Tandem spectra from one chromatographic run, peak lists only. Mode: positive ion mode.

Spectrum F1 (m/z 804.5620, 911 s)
    mz 57.0715 intens 68
    mz 67.0559 intens 47
    mz 71.0747 intens 58
    mz 71.0872 intens 40
    mz 81.0716 intens 41
    mz 86.0982 intens 270
    mz 91.0560 intens 55
    mz 93.0718 intens 32
    mz 95.0874 intens 44
    mz 105.0718 intens 32
    mz 146.9838 intens 299
    mz 184.0758 intens 77
    mz 621.4927 intens 48
    mz 804.5616 intens 999

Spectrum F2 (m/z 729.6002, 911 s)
    mz 60.0824 intens 80
    mz 71.0746 intens 35
    mz 86.0982 intens 356
    mz 125.0017 intens 224
    mz 184.0759 intens 999
    mz 729.6000 intens 592

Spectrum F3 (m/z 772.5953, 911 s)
    mz 60.0824 intens 96
    mz 71.0747 intens 44
    mz 86.0982 intens 416
    mz 104.1088 intens 31
    mz 125.0018 intens 245
    mz 184.0759 intens 999
    mz 772.5982 intens 505

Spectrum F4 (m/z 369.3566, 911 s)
    mz 67.0560 intens 79
    mz 69.0716 intens 93
    mz 81.0716 intens 208
    mz 83.0873 intens 79
    mz 93.0718 intens 90
    mz 95.0873 intens 196
    mz 105.0718 intens 87
    mz 107.0874 intens 81
    mz 109.1030 intens 163
    mz 119.0872 intens 84
    mz 135.1187 intens 119
    mz 147.1189 intens 216
    mz 161.1348 intens 179
    mz 369.3564 intens 999

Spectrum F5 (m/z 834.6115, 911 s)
    mz 60.0824 intens 90
    mz 71.0746 intens 36
    mz 86.0982 intens 405
    mz 98.9860 intens 32
    mz 125.0017 intens 236
    mz 184.0759 intens 999
    mz 834.6096 intens 586

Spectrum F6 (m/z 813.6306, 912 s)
    mz 60.0824 intens 82
    mz 71.0747 intens 33
    mz 86.0982 intens 380
    mz 98.9859 intens 31
    mz 125.0017 intens 239
    mz 184.0760 intens 999
    mz 185.0795 intens 71

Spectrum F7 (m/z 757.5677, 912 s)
    mz 60.0824 intens 65
    mz 86.0982 intens 360
    mz 87.1015 intens 33
    mz 98.9860 intens 31
    mz 125.0017 intens 244
    mz 184.0759 intens 999
    mz 185.0794 intens 91

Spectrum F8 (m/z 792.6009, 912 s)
    mz 57.0715 intens 35
    mz 60.0824 intens 86
    mz 71.0747 intens 44
    mz 81.0716 intens 32
    mz 86.0982 intens 406
    mz 125.0017 intens 257
    mz 184.0759 intens 999
    mz 651.5435 intens 46
    mz 792.5972 intens 672

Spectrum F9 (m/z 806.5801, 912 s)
    mz 60.0824 intens 95
    mz 71.0747 intens 52
    mz 86.0982 intens 428
    mz 98.9859 intens 41
    mz 125.0018 intens 266
    mz 184.0760 intens 999
    mz 806.5795 intens 698

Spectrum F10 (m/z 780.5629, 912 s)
    mz 57.0715 intens 39
    mz 60.0824 intens 60
    mz 67.0560 intens 61
    mz 69.0716 intens 25
    mz 71.0747 intens 66
    mz 71.0873 intens 27
    mz 81.0716 intens 65
    mz 86.0982 intens 438
    mz 95.0873 intens 50
    mz 98.9861 intens 30
    mz 125.0017 intens 197
    mz 146.9838 intens 241
    mz 184.0759 intens 725
    mz 780.5625 intens 999

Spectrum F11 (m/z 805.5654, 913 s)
    mz 57.0715 intens 56
    mz 67.0559 intens 41
    mz 71.0747 intens 52
    mz 71.0873 intens 35
    mz 79.0560 intens 28
    mz 81.0715 intens 35
    mz 86.0983 intens 242
    mz 91.0562 intens 46
    mz 95.0874 intens 39
    mz 125.0016 intens 39
    mz 146.9838 intens 294
    mz 184.0760 intens 105
    mz 622.4957 intens 36
    mz 805.5644 intens 999

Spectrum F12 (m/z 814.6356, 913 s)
    mz 60.0824 intens 90
    mz 71.0747 intens 46
    mz 86.0982 intens 427
    mz 87.1015 intens 58
    mz 98.9860 intens 37
    mz 125.0017 intens 278
    mz 184.0759 intens 999
    mz 185.0795 intens 137

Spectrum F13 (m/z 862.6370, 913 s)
    mz 56.0512 intens 46
    mz 67.0559 intens 41
    mz 82.0669 intens 166
    mz 86.0983 intens 85
    mz 96.0824 intens 40
    mz 125.0016 intens 41
    mz 184.0760 intens 189
    mz 252.2722 intens 106
    mz 264.2721 intens 999
    mz 282.2834 intens 93
    mz 520.5155 intens 180
    mz 538.5272 intens 119
    mz 844.6256 intens 227
    mz 862.6408 intens 172

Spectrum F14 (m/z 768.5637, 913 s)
    mz 60.0824 intens 93
    mz 71.0747 intens 42
    mz 86.0982 intens 396
    mz 98.9859 intens 31
    mz 104.1087 intens 37
    mz 125.0017 intens 244
    mz 184.0759 intens 999
    mz 627.5428 intens 41

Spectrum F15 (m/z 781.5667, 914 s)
    mz 57.0715 intens 41
    mz 60.0824 intens 58
    mz 67.0559 intens 52
    mz 71.0746 intens 56
    mz 71.0872 intens 24
    mz 81.0716 intens 49
    mz 86.0982 intens 364
    mz 87.1014 intens 42
    mz 95.0873 intens 43
    mz 125.0017 intens 172
    mz 146.9838 intens 215
    mz 184.0759 intens 537
    mz 185.0793 intens 70
    mz 781.5647 intens 999

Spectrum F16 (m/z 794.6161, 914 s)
    mz 60.0824 intens 84
    mz 71.0747 intens 43
    mz 86.0982 intens 381
    mz 104.1088 intens 31
    mz 125.0017 intens 233
    mz 146.9838 intens 37
    mz 184.0759 intens 999
    mz 794.6143 intens 608

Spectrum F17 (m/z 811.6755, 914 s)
    mz 60.0824 intens 95
    mz 71.0747 intens 45
    mz 86.0982 intens 393
    mz 87.1014 intens 38
    mz 98.9859 intens 39
    mz 125.0017 intens 281
    mz 184.0759 intens 999
    mz 185.0796 intens 104

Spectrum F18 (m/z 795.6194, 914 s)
    mz 60.0824 intens 86
    mz 71.0747 intens 53
    mz 86.0982 intens 394
    mz 87.1014 intens 35
    mz 98.9860 intens 38
    mz 104.1089 intens 36
    mz 125.0017 intens 245
    mz 146.9837 intens 55
    mz 184.0759 intens 999
    mz 185.0795 intens 124
    mz 782.5767 intens 34
    mz 795.6186 intens 577

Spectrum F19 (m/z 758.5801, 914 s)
    mz 60.0824 intens 85
    mz 71.0747 intens 42
    mz 86.0982 intens 390
    mz 125.0017 intens 239
    mz 184.0759 intens 999
    mz 758.5790 intens 626

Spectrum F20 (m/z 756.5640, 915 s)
    mz 60.0824 intens 79
    mz 71.0747 intens 35
    mz 86.0982 intens 384
    mz 125.0017 intens 227
    mz 184.0759 intens 999
    mz 756.5631 intens 691

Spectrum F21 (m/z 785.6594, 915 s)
    mz 60.0824 intens 100
    mz 71.0747 intens 41
    mz 86.0982 intens 415
    mz 87.1015 intens 51
    mz 98.9860 intens 43
    mz 125.0017 intens 279
    mz 184.0760 intens 999
    mz 185.0795 intens 132

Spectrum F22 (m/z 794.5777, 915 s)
    mz 60.0824 intens 85
    mz 71.0746 intens 45
    mz 86.0982 intens 413
    mz 98.9860 intens 33
    mz 125.0017 intens 241
    mz 146.9838 intens 41
    mz 184.0759 intens 999

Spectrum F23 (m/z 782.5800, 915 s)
    mz 60.0824 intens 87
    mz 71.0747 intens 42
    mz 86.0982 intens 429
    mz 98.9860 intens 35
    mz 125.0018 intens 252
    mz 184.0759 intens 999
    mz 782.5791 intens 617

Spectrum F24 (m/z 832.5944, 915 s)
    mz 57.0715 intens 32
    mz 60.0824 intens 53
    mz 67.0560 intens 31
    mz 71.0747 intens 59
    mz 71.0872 intens 21
    mz 81.0717 intens 24
    mz 86.0982 intens 385
    mz 91.0560 intens 25
    mz 95.0872 intens 27
    mz 125.0018 intens 140
    mz 146.9838 intens 182
    mz 184.0759 intens 566
    mz 649.5259 intens 23
    mz 832.5936 intens 999

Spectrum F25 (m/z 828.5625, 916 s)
    mz 57.0715 intens 58
    mz 67.0559 intens 51
    mz 71.0747 intens 52
    mz 71.0873 intens 40
    mz 79.0561 intens 36
    mz 81.0716 intens 45
    mz 86.0982 intens 265
    mz 91.0560 intens 60
    mz 95.0873 intens 38
    mz 125.0017 intens 35
    mz 146.9839 intens 294
    mz 184.0759 intens 109
    mz 645.4908 intens 45
    mz 828.5623 intens 999

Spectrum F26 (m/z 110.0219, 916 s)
    mz 78.0005 intens 82
    mz 87.0058 intens 999
    mz 96.0111 intens 139
    mz 110.0218 intens 175

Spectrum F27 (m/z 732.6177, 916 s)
    mz 60.0824 intens 64
    mz 71.0747 intens 31
    mz 86.0982 intens 323
    mz 125.0017 intens 201
    mz 184.0760 intens 999
    mz 185.0794 intens 36

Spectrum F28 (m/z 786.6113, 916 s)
    mz 60.0824 intens 85
    mz 71.0747 intens 36
    mz 86.0982 intens 382
    mz 125.0018 intens 227
    mz 184.0760 intens 999
    mz 786.6101 intens 587

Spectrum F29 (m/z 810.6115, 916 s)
    mz 60.0824 intens 89
    mz 71.0747 intens 39
    mz 86.0982 intens 375
    mz 98.9860 intens 34
    mz 125.0018 intens 245
    mz 184.0760 intens 999
    mz 810.6103 intens 592

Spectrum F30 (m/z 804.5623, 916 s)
    mz 57.0715 intens 55
    mz 67.0560 intens 44
    mz 69.0716 intens 23
    mz 71.0747 intens 49
    mz 71.0873 intens 32
    mz 81.0716 intens 37
    mz 86.0982 intens 208
    mz 91.0560 intens 49
    mz 95.0874 intens 47
    mz 105.0716 intens 27
    mz 146.9838 intens 254
    mz 184.0760 intens 31
    mz 621.4926 intens 36
    mz 804.5618 intens 999

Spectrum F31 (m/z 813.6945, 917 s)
    mz 60.0824 intens 84
    mz 71.0747 intens 36
    mz 86.0982 intens 391
    mz 98.9859 intens 35
    mz 125.0017 intens 246
    mz 184.0759 intens 999
    mz 185.0793 intens 73

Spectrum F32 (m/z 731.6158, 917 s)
    mz 60.0824 intens 91
    mz 71.0747 intens 35
    mz 86.0982 intens 359
    mz 125.0017 intens 230
    mz 184.0760 intens 999
    mz 731.6166 intens 517

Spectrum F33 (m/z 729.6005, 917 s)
    mz 60.0824 intens 76
    mz 71.0746 intens 35
    mz 86.0982 intens 360
    mz 125.0018 intens 232
    mz 184.0760 intens 999
    mz 729.6004 intens 511

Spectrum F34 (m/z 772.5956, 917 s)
    mz 60.0824 intens 80
    mz 71.0746 intens 38
    mz 86.0982 intens 344
    mz 125.0018 intens 215
    mz 184.0759 intens 999
    mz 772.5984 intens 535

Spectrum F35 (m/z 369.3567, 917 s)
    mz 67.0560 intens 95
    mz 69.0716 intens 87
    mz 81.0717 intens 199
    mz 83.0873 intens 89
    mz 93.0719 intens 74
    mz 95.0874 intens 181
    mz 105.0718 intens 97
    mz 107.0876 intens 97
    mz 109.1031 intens 181
    mz 119.0876 intens 79
    mz 135.1188 intens 144
    mz 147.1189 intens 217
    mz 161.1349 intens 171
    mz 369.3565 intens 999

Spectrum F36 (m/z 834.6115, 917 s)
    mz 60.0824 intens 92
    mz 71.0747 intens 52
    mz 86.0983 intens 432
    mz 98.9859 intens 31
    mz 125.0018 intens 243
    mz 146.9838 intens 56
    mz 184.0760 intens 999
    mz 834.6094 intens 744

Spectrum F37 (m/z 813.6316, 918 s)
    mz 60.0824 intens 92
    mz 71.0747 intens 42
    mz 86.0983 intens 390
    mz 98.9860 intens 34
    mz 125.0018 intens 267
    mz 184.0760 intens 999
    mz 185.0795 intens 64

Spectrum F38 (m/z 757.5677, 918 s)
    mz 60.0824 intens 95
    mz 71.0747 intens 43
    mz 86.0983 intens 380
    mz 87.1016 intens 34
    mz 98.9861 intens 35
    mz 125.0018 intens 248
    mz 184.0760 intens 999
    mz 185.0795 intens 76

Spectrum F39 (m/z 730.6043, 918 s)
    mz 60.0825 intens 84
    mz 71.0748 intens 40
    mz 86.0983 intens 416
    mz 87.1015 intens 40
    mz 98.9861 intens 32
    mz 125.0018 intens 248
    mz 184.0760 intens 999
    mz 185.0796 intens 105
    mz 730.6100 intens 427

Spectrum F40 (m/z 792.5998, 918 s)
    mz 57.0715 intens 48
    mz 60.0825 intens 90
    mz 67.0559 intens 39
    mz 71.0746 intens 59
    mz 71.0872 intens 36
    mz 81.0718 intens 37
    mz 86.0983 intens 469
    mz 98.9860 intens 41
    mz 125.0018 intens 234
    mz 146.9839 intens 103
    mz 184.0760 intens 999
    mz 651.5419 intens 59
    mz 780.5612 intens 70
    mz 792.5964 intens 745

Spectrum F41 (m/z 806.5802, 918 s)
    mz 60.0825 intens 75
    mz 71.0747 intens 37
    mz 86.0983 intens 390
    mz 125.0018 intens 208
    mz 146.9838 intens 37
    mz 184.0760 intens 999
    mz 806.5794 intens 854

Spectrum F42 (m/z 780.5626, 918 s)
    mz 57.0715 intens 58
    mz 60.0824 intens 37
    mz 67.0559 intens 76
    mz 69.0715 intens 28
    mz 71.0747 intens 64
    mz 71.0872 intens 38
    mz 81.0717 intens 82
    mz 86.0982 intens 394
    mz 95.0874 intens 76
    mz 109.1032 intens 30
    mz 125.0018 intens 129
    mz 146.9838 intens 325
    mz 184.0759 intens 428
    mz 780.5621 intens 999

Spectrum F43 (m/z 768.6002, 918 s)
    mz 57.0715 intens 31
    mz 60.0824 intens 88
    mz 71.0747 intens 51
    mz 86.0982 intens 412
    mz 98.9860 intens 33
    mz 104.1089 intens 32
    mz 125.0018 intens 257
    mz 184.0760 intens 999
    mz 627.5428 intens 48
    mz 768.5970 intens 654

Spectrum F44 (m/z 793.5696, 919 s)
    mz 57.0715 intens 60
    mz 60.0824 intens 83
    mz 67.0560 intens 53
    mz 71.0746 intens 90
    mz 81.0716 intens 63
    mz 86.0983 intens 566
    mz 125.0018 intens 236
    mz 146.9838 intens 281
    mz 184.0760 intens 999
    mz 185.0794 intens 88
    mz 758.5800 intens 57
    mz 780.5607 intens 131
    mz 781.5626 intens 87
    mz 782.5781 intens 156

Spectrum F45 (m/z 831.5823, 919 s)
    mz 55.0557 intens 29
    mz 57.0715 intens 38
    mz 67.0560 intens 51
    mz 71.0746 intens 69
    mz 79.0561 intens 37
    mz 81.0715 intens 55
    mz 86.0983 intens 330
    mz 87.1015 intens 43
    mz 91.0561 intens 52
    mz 95.0873 intens 51
    mz 125.0017 intens 52
    mz 146.9838 intens 337
    mz 184.0760 intens 163
    mz 831.5778 intens 999

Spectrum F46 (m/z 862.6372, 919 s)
    mz 56.0511 intens 39
    mz 81.0716 intens 45
    mz 82.0669 intens 142
    mz 86.0984 intens 91
    mz 96.0825 intens 33
    mz 125.0020 intens 46
    mz 184.0760 intens 258
    mz 252.2724 intens 92
    mz 264.2722 intens 999
    mz 282.2826 intens 99
    mz 520.5162 intens 209
    mz 538.5271 intens 162
    mz 844.6257 intens 263
    mz 862.6433 intens 214

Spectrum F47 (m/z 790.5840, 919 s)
    mz 57.0715 intens 67
    mz 60.0824 intens 100
    mz 71.0746 intens 68
    mz 71.0872 intens 57
    mz 86.0982 intens 530
    mz 87.1015 intens 68
    mz 98.9861 intens 34
    mz 125.0017 intens 268
    mz 146.9838 intens 90
    mz 184.0759 intens 999
    mz 185.0795 intens 128
    mz 186.0804 intens 71
    mz 790.5921 intens 664

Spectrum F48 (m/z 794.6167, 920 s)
    mz 60.0824 intens 88
    mz 71.0747 intens 58
    mz 86.0982 intens 438
    mz 98.9859 intens 33
    mz 125.0017 intens 245
    mz 146.9838 intens 75
    mz 184.0760 intens 999
    mz 780.5619 intens 34
    mz 794.6137 intens 613

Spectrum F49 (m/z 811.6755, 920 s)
    mz 60.0824 intens 89
    mz 71.0747 intens 42
    mz 86.0982 intens 400
    mz 87.1014 intens 36
    mz 98.9860 intens 34
    mz 125.0017 intens 247
    mz 184.0759 intens 999
    mz 185.0795 intens 96

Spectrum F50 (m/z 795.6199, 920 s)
    mz 60.0824 intens 82
    mz 71.0746 intens 56
    mz 86.0982 intens 437
    mz 87.1014 intens 39
    mz 98.9860 intens 31
    mz 125.0017 intens 235
    mz 146.9837 intens 125
    mz 184.0759 intens 999
    mz 185.0794 intens 106
    mz 780.5627 intens 48
    mz 781.5641 intens 30
    mz 782.5756 intens 63
    mz 783.5794 intens 30
    mz 795.6177 intens 552

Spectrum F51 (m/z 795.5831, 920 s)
    mz 60.0824 intens 98
    mz 71.0747 intens 60
    mz 86.0982 intens 497
    mz 87.1016 intens 50
    mz 98.9860 intens 39
    mz 104.1090 intens 31
    mz 125.0018 intens 273
    mz 146.9838 intens 136
    mz 184.0760 intens 999
    mz 185.0796 intens 106
    mz 780.5630 intens 55
    mz 781.5640 intens 34
    mz 782.5770 intens 68
    mz 783.5833 intens 34

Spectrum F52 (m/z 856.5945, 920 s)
    mz 57.0715 intens 66
    mz 67.0559 intens 45
    mz 71.0747 intens 66
    mz 71.0873 intens 41
    mz 79.0559 intens 48
    mz 81.0717 intens 41
    mz 86.0982 intens 297
    mz 91.0557 intens 52
    mz 93.0717 intens 32
    mz 95.0875 intens 40
    mz 105.0718 intens 34
    mz 146.9839 intens 306
    mz 184.0760 intens 91
    mz 856.5927 intens 999

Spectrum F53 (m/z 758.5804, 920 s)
    mz 60.0824 intens 81
    mz 71.0746 intens 42
    mz 86.0982 intens 367
    mz 98.9860 intens 33
    mz 125.0018 intens 245
    mz 184.0760 intens 999
    mz 758.5792 intens 560

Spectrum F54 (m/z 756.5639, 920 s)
    mz 60.0824 intens 83
    mz 71.0747 intens 44
    mz 86.0982 intens 406
    mz 125.0017 intens 218
    mz 146.9838 intens 55
    mz 184.0760 intens 999
    mz 756.5629 intens 745

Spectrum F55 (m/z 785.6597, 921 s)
    mz 60.0824 intens 80
    mz 71.0747 intens 39
    mz 86.0982 intens 389
    mz 87.1015 intens 43
    mz 98.9860 intens 34
    mz 125.0017 intens 252
    mz 184.0760 intens 999
    mz 185.0796 intens 119

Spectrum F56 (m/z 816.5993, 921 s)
    mz 55.0558 intens 125
    mz 57.0715 intens 108
    mz 69.0716 intens 148
    mz 71.0747 intens 84
    mz 71.0872 intens 64
    mz 83.0873 intens 114
    mz 86.0982 intens 583
    mz 97.1030 intens 63
    mz 125.0018 intens 209
    mz 146.9838 intens 282
    mz 184.0759 intens 689
    mz 185.0794 intens 92
    mz 804.5647 intens 69
    mz 816.5889 intens 999

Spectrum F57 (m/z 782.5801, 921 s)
    mz 60.0824 intens 93
    mz 71.0747 intens 54
    mz 86.0982 intens 459
    mz 125.0017 intens 253
    mz 146.9838 intens 76
    mz 184.0759 intens 999
    mz 782.5785 intens 864

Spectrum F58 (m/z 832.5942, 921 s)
    mz 57.0715 intens 45
    mz 67.0559 intens 43
    mz 71.0746 intens 59
    mz 71.0873 intens 30
    mz 79.0560 intens 30
    mz 81.0716 intens 33
    mz 86.0982 intens 318
    mz 91.0561 intens 47
    mz 95.0874 intens 41
    mz 125.0018 intens 74
    mz 146.9838 intens 252
    mz 184.0759 intens 220
    mz 649.5240 intens 32
    mz 832.5930 intens 999

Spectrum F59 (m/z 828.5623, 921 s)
    mz 57.0715 intens 49
    mz 67.0560 intens 46
    mz 71.0747 intens 54
    mz 71.0872 intens 32
    mz 79.0561 intens 34
    mz 81.0716 intens 41
    mz 86.0982 intens 253
    mz 91.0560 intens 57
    mz 93.0717 intens 33
    mz 95.0873 intens 39
    mz 146.9839 intens 286
    mz 184.0757 intens 37
    mz 645.4949 intens 40
    mz 828.5621 intens 999

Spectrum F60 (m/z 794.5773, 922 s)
    mz 60.0824 intens 77
    mz 71.0747 intens 54
    mz 86.0982 intens 455
    mz 98.9860 intens 30
    mz 104.1088 intens 32
    mz 125.0018 intens 236
    mz 146.9839 intens 109
    mz 184.0760 intens 999
    mz 780.5604 intens 31

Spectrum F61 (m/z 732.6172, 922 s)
    mz 60.0824 intens 86
    mz 71.0746 intens 41
    mz 86.0982 intens 393
    mz 98.9861 intens 31
    mz 125.0018 intens 259
    mz 184.0760 intens 999
    mz 185.0797 intens 36

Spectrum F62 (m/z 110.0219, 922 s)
    mz 72.9389 intens 40
    mz 78.0004 intens 92
    mz 87.0059 intens 999
    mz 96.0110 intens 161
    mz 96.9541 intens 37
    mz 110.0218 intens 176

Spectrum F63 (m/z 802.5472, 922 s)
    mz 57.0715 intens 56
    mz 60.0824 intens 38
    mz 67.0559 intens 57
    mz 71.0747 intens 66
    mz 71.0872 intens 37
    mz 81.0716 intens 43
    mz 86.0982 intens 456
    mz 91.0560 intens 51
    mz 95.0874 intens 58
    mz 125.0018 intens 129
    mz 146.9838 intens 306
    mz 184.0759 intens 568
    mz 185.0795 intens 56
    mz 802.5464 intens 999

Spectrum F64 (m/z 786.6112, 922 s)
    mz 60.0824 intens 79
    mz 71.0747 intens 35
    mz 86.0982 intens 353
    mz 125.0018 intens 226
    mz 184.0760 intens 999
    mz 786.6100 intens 579

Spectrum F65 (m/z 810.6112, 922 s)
    mz 60.0824 intens 84
    mz 71.0747 intens 51
    mz 86.0982 intens 416
    mz 98.9859 intens 38
    mz 125.0017 intens 233
    mz 146.9837 intens 36
    mz 184.0759 intens 999
    mz 810.6096 intens 836

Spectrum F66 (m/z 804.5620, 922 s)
    mz 57.0715 intens 51
    mz 67.0559 intens 43
    mz 71.0746 intens 46
    mz 71.0872 intens 37
    mz 79.0559 intens 27
    mz 81.0717 intens 41
    mz 86.0982 intens 227
    mz 91.0561 intens 47
    mz 95.0874 intens 44
    mz 105.0718 intens 27
    mz 146.9838 intens 306
    mz 313.2775 intens 24
    mz 621.4910 intens 33
    mz 804.5616 intens 999

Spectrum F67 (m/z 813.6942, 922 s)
    mz 60.0824 intens 80
    mz 71.0746 intens 34
    mz 86.0982 intens 372
    mz 125.0017 intens 250
    mz 184.0759 intens 999
    mz 185.0796 intens 63

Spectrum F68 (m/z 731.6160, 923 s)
    mz 60.0824 intens 85
    mz 71.0747 intens 35
    mz 86.0982 intens 386
    mz 104.1089 intens 32
    mz 125.0017 intens 240
    mz 184.0759 intens 999
    mz 731.6164 intens 524

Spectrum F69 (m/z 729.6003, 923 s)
    mz 60.0824 intens 83
    mz 71.0746 intens 35
    mz 86.0982 intens 360
    mz 125.0017 intens 229
    mz 184.0759 intens 999
    mz 729.6014 intens 558

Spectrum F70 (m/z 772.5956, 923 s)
    mz 60.0824 intens 89
    mz 71.0747 intens 40
    mz 86.0982 intens 394
    mz 98.9860 intens 31
    mz 104.1089 intens 30
    mz 125.0018 intens 241
    mz 184.0760 intens 999
    mz 772.6000 intens 527

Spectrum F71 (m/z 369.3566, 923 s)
    mz 67.0559 intens 75
    mz 69.0716 intens 85
    mz 81.0717 intens 178
    mz 83.0873 intens 90
    mz 93.0718 intens 86
    mz 95.0874 intens 187
    mz 105.0716 intens 85
    mz 107.0874 intens 89
    mz 109.1031 intens 139
    mz 119.0874 intens 97
    mz 135.1189 intens 132
    mz 147.1189 intens 230
    mz 161.1348 intens 186
    mz 369.3564 intens 999

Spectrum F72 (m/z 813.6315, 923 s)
    mz 60.0824 intens 81
    mz 71.0747 intens 36
    mz 86.0982 intens 379
    mz 98.9859 intens 33
    mz 125.0017 intens 262
    mz 184.0759 intens 999
    mz 185.0794 intens 61

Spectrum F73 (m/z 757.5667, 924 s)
    mz 60.0824 intens 79
    mz 71.0747 intens 45
    mz 86.0982 intens 364
    mz 87.1014 intens 38
    mz 125.0018 intens 237
    mz 146.9837 intens 61
    mz 184.0759 intens 999
    mz 185.0796 intens 85

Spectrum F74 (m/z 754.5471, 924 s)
    mz 57.0715 intens 86
    mz 67.0559 intens 72
    mz 69.0716 intens 57
    mz 71.0747 intens 56
    mz 71.0872 intens 57
    mz 81.0716 intens 82
    mz 83.0874 intens 49
    mz 86.0982 intens 387
    mz 95.0874 intens 75
    mz 125.0017 intens 72
    mz 146.9838 intens 429
    mz 184.0759 intens 231
    mz 725.5667 intens 82
    mz 754.5414 intens 999

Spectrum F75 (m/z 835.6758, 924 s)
    mz 60.0824 intens 87
    mz 71.0747 intens 76
    mz 86.0982 intens 520
    mz 87.1015 intens 47
    mz 98.9860 intens 38
    mz 125.0017 intens 268
    mz 146.9838 intens 165
    mz 184.0759 intens 999
    mz 185.0795 intens 112
    mz 652.6125 intens 57

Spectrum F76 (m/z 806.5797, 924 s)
    mz 60.0824 intens 91
    mz 71.0747 intens 57
    mz 86.0983 intens 455
    mz 98.9859 intens 40
    mz 125.0018 intens 271
    mz 146.9838 intens 78
    mz 184.0760 intens 999
    mz 806.5787 intens 856

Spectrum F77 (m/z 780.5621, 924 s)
    mz 55.0558 intens 22
    mz 57.0715 intens 42
    mz 67.0559 intens 67
    mz 69.0716 intens 20
    mz 71.0747 intens 47
    mz 71.0872 intens 35
    mz 81.0717 intens 78
    mz 86.0982 intens 232
    mz 95.0874 intens 66
    mz 109.1031 intens 26
    mz 125.0018 intens 51
    mz 146.9839 intens 268
    mz 184.0760 intens 163
    mz 780.5618 intens 999

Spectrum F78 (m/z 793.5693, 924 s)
    mz 57.0715 intens 113
    mz 67.0559 intens 108
    mz 71.0747 intens 127
    mz 81.0716 intens 105
    mz 86.0983 intens 744
    mz 95.0873 intens 102
    mz 125.0018 intens 270
    mz 146.9838 intens 465
    mz 184.0760 intens 999
    mz 758.5794 intens 92
    mz 780.5613 intens 317
    mz 781.5649 intens 189
    mz 782.5775 intens 305
    mz 783.5785 intens 92

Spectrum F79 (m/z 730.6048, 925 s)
    mz 60.0824 intens 70
    mz 86.0982 intens 368
    mz 87.1014 intens 37
    mz 125.0017 intens 241
    mz 184.0759 intens 999
    mz 185.0795 intens 108
    mz 730.6088 intens 495

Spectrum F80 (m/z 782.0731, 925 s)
    mz 57.0715 intens 31
    mz 60.0824 intens 92
    mz 67.0559 intens 39
    mz 71.0747 intens 74
    mz 81.0718 intens 35
    mz 86.0982 intens 557
    mz 95.0874 intens 40
    mz 98.9859 intens 35
    mz 125.0018 intens 303
    mz 146.9838 intens 170
    mz 184.0759 intens 999

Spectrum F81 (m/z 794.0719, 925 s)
    mz 57.0715 intens 30
    mz 60.0824 intens 89
    mz 67.0559 intens 39
    mz 71.0747 intens 75
    mz 81.0717 intens 40
    mz 86.0982 intens 523
    mz 95.0873 intens 35
    mz 98.9861 intens 34
    mz 125.0017 intens 252
    mz 146.9838 intens 150
    mz 184.0760 intens 999
    mz 780.5623 intens 65
    mz 782.5764 intens 72

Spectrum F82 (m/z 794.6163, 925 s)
    mz 60.0824 intens 88
    mz 67.0560 intens 30
    mz 71.0746 intens 57
    mz 86.0982 intens 469
    mz 98.9860 intens 34
    mz 104.1089 intens 32
    mz 125.0018 intens 251
    mz 146.9838 intens 140
    mz 184.0760 intens 999
    mz 780.5620 intens 53
    mz 782.5774 intens 37
    mz 794.6129 intens 517

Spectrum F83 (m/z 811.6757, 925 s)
    mz 60.0824 intens 82
    mz 71.0746 intens 43
    mz 86.0982 intens 394
    mz 87.1015 intens 34
    mz 98.9860 intens 36
    mz 125.0017 intens 250
    mz 184.0759 intens 999
    mz 185.0795 intens 90

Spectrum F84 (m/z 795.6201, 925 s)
    mz 57.0715 intens 44
    mz 60.0824 intens 83
    mz 67.0560 intens 43
    mz 71.0746 intens 79
    mz 86.0982 intens 519
    mz 125.0017 intens 264
    mz 146.9838 intens 199
    mz 184.0759 intens 999
    mz 185.0795 intens 100
    mz 780.5609 intens 64
    mz 781.5648 intens 46
    mz 782.5767 intens 89
    mz 783.5789 intens 53
    mz 795.6165 intens 473

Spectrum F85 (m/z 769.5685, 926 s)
    mz 57.0715 intens 50
    mz 60.0824 intens 79
    mz 67.0559 intens 34
    mz 71.0747 intens 53
    mz 71.0872 intens 34
    mz 86.0982 intens 455
    mz 87.1014 intens 47
    mz 98.9860 intens 37
    mz 125.0017 intens 272
    mz 146.9837 intens 95
    mz 184.0759 intens 999
    mz 185.0795 intens 106
    mz 628.5466 intens 59
    mz 758.5788 intens 90

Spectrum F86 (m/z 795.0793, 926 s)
    mz 60.0824 intens 85
    mz 71.0746 intens 62
    mz 86.0982 intens 501
    mz 98.9859 intens 43
    mz 104.1088 intens 37
    mz 125.0017 intens 257
    mz 146.9838 intens 117
    mz 184.0759 intens 999
    mz 185.0795 intens 36
    mz 780.5593 intens 46
    mz 782.5783 intens 42

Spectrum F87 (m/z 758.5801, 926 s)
    mz 60.0824 intens 87
    mz 71.0746 intens 40
    mz 86.0982 intens 359
    mz 125.0017 intens 229
    mz 184.0759 intens 999
    mz 758.5791 intens 664

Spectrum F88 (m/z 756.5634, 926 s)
    mz 60.0824 intens 82
    mz 71.0746 intens 52
    mz 86.0982 intens 426
    mz 98.9860 intens 32
    mz 125.0017 intens 231
    mz 146.9837 intens 81
    mz 184.0759 intens 999
    mz 756.5624 intens 755

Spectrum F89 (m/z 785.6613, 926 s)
    mz 60.0824 intens 96
    mz 71.0746 intens 46
    mz 86.0982 intens 422
    mz 87.1015 intens 47
    mz 98.9859 intens 38
    mz 125.0017 intens 301
    mz 184.0759 intens 999
    mz 185.0795 intens 110

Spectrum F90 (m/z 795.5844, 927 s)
    mz 60.0824 intens 99
    mz 71.0746 intens 73
    mz 81.0716 intens 36
    mz 86.0982 intens 537
    mz 87.1014 intens 46
    mz 98.9859 intens 40
    mz 125.0017 intens 278
    mz 146.9837 intens 175
    mz 184.0759 intens 999
    mz 185.0794 intens 104
    mz 780.5607 intens 57
    mz 781.5644 intens 38
    mz 782.5757 intens 83
    mz 783.5786 intens 42

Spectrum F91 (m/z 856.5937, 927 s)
    mz 57.0715 intens 47
    mz 67.0559 intens 42
    mz 71.0747 intens 49
    mz 71.0872 intens 33
    mz 79.0560 intens 30
    mz 81.0716 intens 40
    mz 86.0982 intens 241
    mz 91.0558 intens 48
    mz 93.0717 intens 28
    mz 95.0874 intens 41
    mz 146.9837 intens 271
    mz 184.0757 intens 62
    mz 673.5242 intens 29
    mz 856.5919 intens 999

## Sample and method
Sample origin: Homo sapiens
Study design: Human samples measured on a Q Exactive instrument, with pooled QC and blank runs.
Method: Q Exactive
Data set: data grenoble-08-06-2020-blabla
Tags: chu
